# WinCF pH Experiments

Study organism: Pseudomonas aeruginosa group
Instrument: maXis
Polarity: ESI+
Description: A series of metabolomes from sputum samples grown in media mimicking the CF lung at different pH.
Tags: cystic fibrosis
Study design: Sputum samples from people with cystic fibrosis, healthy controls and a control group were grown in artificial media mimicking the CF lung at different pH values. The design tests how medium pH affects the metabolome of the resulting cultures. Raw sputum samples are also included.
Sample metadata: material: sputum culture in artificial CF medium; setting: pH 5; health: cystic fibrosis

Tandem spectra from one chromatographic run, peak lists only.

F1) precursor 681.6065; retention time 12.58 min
[681.605, 100%];
[381.245, 35%];
[383.244, 11%];
[147.157, 10%];
[325.165, 9%];
[401.340, 9%];
[189.215, 8%];
[327.154, 7%];
[399.253, 5%];
[662.844, 5%];
[669.814, 5%];
[190.219, 5%];
[409.386, 5%];
[555.779, 5%];
[289.191, 5%];
[290.084, 4%];
[382.242, 4%];
[279.287, 4%];
[679.789, 4%];
[335.382, 4%];
[523.142, 4%];
[135.137, 4%];
[216.977, 4%];
[269.076, 4%];
[345.181, 4%];
[437.372, 4%];
[134.145, 4%];
[161.175, 4%];
[380.890, 4%];
[513.366, 4%];
[493.396, 4%];
[247.305, 4%];
[439.323, 4%];
[569.449, 4%];
[157.000, 4%];
[328.164, 4%]

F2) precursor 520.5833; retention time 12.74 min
[520.579, 100%];
[264.267, 68%];
[268.295, 37%];
[270.315, 36%];
[464.512, 27%];
[296.327, 24%];
[504.560, 22%];
[518.540, 21%];
[242.282, 21%];
[286.337, 20%];
[478.416, 19%];
[482.529, 19%];
[505.528, 18%];
[263.228, 17%];
[272.292, 17%];
[298.303, 17%];
[282.282, 17%];
[284.310, 17%];
[506.535, 17%];
[387.378, 16%];
[490.054, 16%];
[503.398, 16%];
[515.927, 16%];
[297.332, 16%];
[144.987, 15%];
[420.342, 15%];
[518.576, 15%];
[124.087, 15%];
[226.249, 15%];
[252.260, 15%];
[286.311, 15%];
[447.737, 15%];
[449.291, 15%];
[194.193, 14%];
[417.941, 14%];
[432.364, 14%]

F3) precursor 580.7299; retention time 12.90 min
[492.693, 100%];
[520.726, 98%];
[577.718, 60%];
[498.661, 57%];
[221.254, 53%];
[578.811, 52%];
[121.132, 52%];
[328.971, 52%];
[152.191, 51%];
[428.504, 50%];
[254.315, 48%];
[268.333, 48%];
[578.678, 48%];
[493.697, 47%];
[521.727, 47%];
[539.635, 47%];
[540.747, 46%];
[523.722, 43%];
[443.300, 42%];
[522.746, 42%];
[327.282, 40%];
[538.765, 40%];
[151.190, 39%]

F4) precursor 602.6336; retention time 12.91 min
[602.632, 100%];
[252.068, 16%];
[535.409, 14%];
[97.094, 14%];
[111.107, 14%];
[514.392, 14%];
[599.667, 13%];
[487.055, 13%];
[139.094, 13%];
[303.313, 13%];
[306.377, 13%];
[124.104, 12%];
[264.178, 12%];
[419.398, 12%];
[473.377, 12%];
[557.505, 12%];
[125.123, 11%];
[245.150, 11%];
[287.198, 11%];
[348.949, 11%];
[121.121, 11%];
[558.552, 11%];
[341.062, 11%];
[510.571, 11%];
[544.588, 10%];
[600.671, 10%];
[585.663, 10%];
[599.635, 10%];
[427.337, 10%];
[317.280, 9%];
[599.565, 9%];
[321.354, 9%];
[482.438, 9%];
[599.716, 9%];
[312.345, 9%];
[321.251, 9%]

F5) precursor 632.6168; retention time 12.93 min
[632.612, 100%];
[630.600, 64%];
[630.551, 59%];
[482.525, 52%];
[283.258, 50%];
[105.034, 48%];
[261.101, 47%];
[629.575, 47%];
[512.560, 43%];
[305.067, 42%];
[249.142, 41%];
[291.195, 41%];
[264.265, 39%];
[612.617, 39%];
[431.286, 38%];
[387.378, 37%];
[209.111, 36%];
[575.634, 36%];
[90.977, 34%];
[282.321, 34%];
[510.555, 33%];
[630.559, 33%];
[312.321, 32%];
[275.144, 32%];
[294.280, 32%];
[433.113, 32%];
[488.503, 31%];
[630.666, 31%];
[282.279, 31%];
[476.379, 31%];
[364.313, 30%];
[405.335, 29%];
[132.077, 29%];
[175.040, 29%];
[335.262, 29%];
[615.636, 29%]

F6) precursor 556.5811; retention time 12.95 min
[556.583, 100%];
[226.258, 25%];
[537.568, 19%];
[282.326, 18%];
[304.269, 17%];
[253.278, 16%];
[554.508, 15%];
[554.566, 14%];
[148.981, 13%];
[519.588, 13%];
[454.141, 13%];
[131.158, 12%];
[351.181, 12%];
[442.345, 12%];
[518.690, 12%];
[113.132, 12%];
[296.336, 12%];
[553.600, 11%];
[318.314, 11%];
[494.563, 11%];
[511.224, 11%];
[195.138, 11%];
[199.045, 11%];
[220.953, 11%];
[535.570, 11%];
[536.576, 11%];
[124.091, 10%];
[281.171, 10%];
[287.321, 10%];
[258.282, 10%];
[509.437, 10%];
[132.093, 10%];
[298.324, 10%];
[137.099, 10%];
[217.114, 10%];
[536.630, 10%]

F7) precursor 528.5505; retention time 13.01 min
[525.600, 100%];
[528.549, 90%];
[526.594, 29%];
[286.304, 23%];
[283.309, 23%];
[255.289, 23%];
[304.952, 18%];
[189.015, 17%];
[525.284, 16%];
[296.326, 15%];
[213.079, 15%];
[469.949, 15%];
[254.296, 15%];
[133.087, 14%];
[287.315, 14%];
[483.525, 14%];
[148.983, 14%];
[284.324, 14%];
[114.138, 14%];
[269.310, 14%];
[270.310, 14%];
[297.334, 14%];
[120.978, 13%];
[486.475, 13%];
[221.003, 13%];
[525.949, 13%];
[182.978, 13%];
[209.079, 13%];
[385.251, 13%];
[525.357, 13%];
[98.100, 12%];
[298.925, 12%];
[227.258, 12%];
[411.360, 12%];
[525.430, 12%];
[267.194, 12%]

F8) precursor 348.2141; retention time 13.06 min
[230.139, 100%];
[148.087, 59%];
[231.143, 41%];
[248.149, 28%];
[231.172, 22%];
[206.136, 17%];
[320.156, 16%];
[106.063, 15%];
[230.210, 14%];
[207.116, 14%];
[305.045, 14%];
[217.069, 13%];
[249.141, 13%];
[124.087, 12%];
[167.100, 12%];
[174.065, 12%];
[149.092, 12%];
[266.187, 12%];
[196.081, 12%];
[225.046, 12%];
[181.108, 11%];
[191.105, 11%];
[244.047, 11%];
[267.138, 10%];
[294.143, 10%];
[329.135, 10%];
[223.132, 10%];
[289.119, 10%];
[107.058, 10%];
[158.100, 10%];
[206.101, 10%];
[306.143, 10%];
[331.187, 10%];
[158.058, 9%];
[165.017, 9%];
[136.088, 9%]

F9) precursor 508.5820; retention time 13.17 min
[508.583, 100%];
[158.975, 8%];
[256.302, 6%];
[177.118, 6%];
[194.121, 6%];
[348.841, 6%];
[284.293, 6%];
[384.328, 6%];
[149.087, 6%];
[211.122, 5%];
[349.064, 5%];
[155.004, 5%];
[295.180, 5%];
[374.228, 5%];
[448.158, 5%];
[450.299, 5%];
[506.154, 5%];
[229.090, 5%];
[270.273, 5%];
[184.070, 4%];
[199.104, 4%];
[338.187, 4%];
[453.112, 4%];
[254.295, 4%];
[492.549, 4%];
[320.933, 4%];
[423.891, 4%];
[382.860, 4%];
[363.088, 4%];
[382.083, 4%];
[412.389, 4%];
[476.361, 4%];
[283.278, 3%];
[270.309, 3%];
[460.359, 3%];
[245.107, 3%]
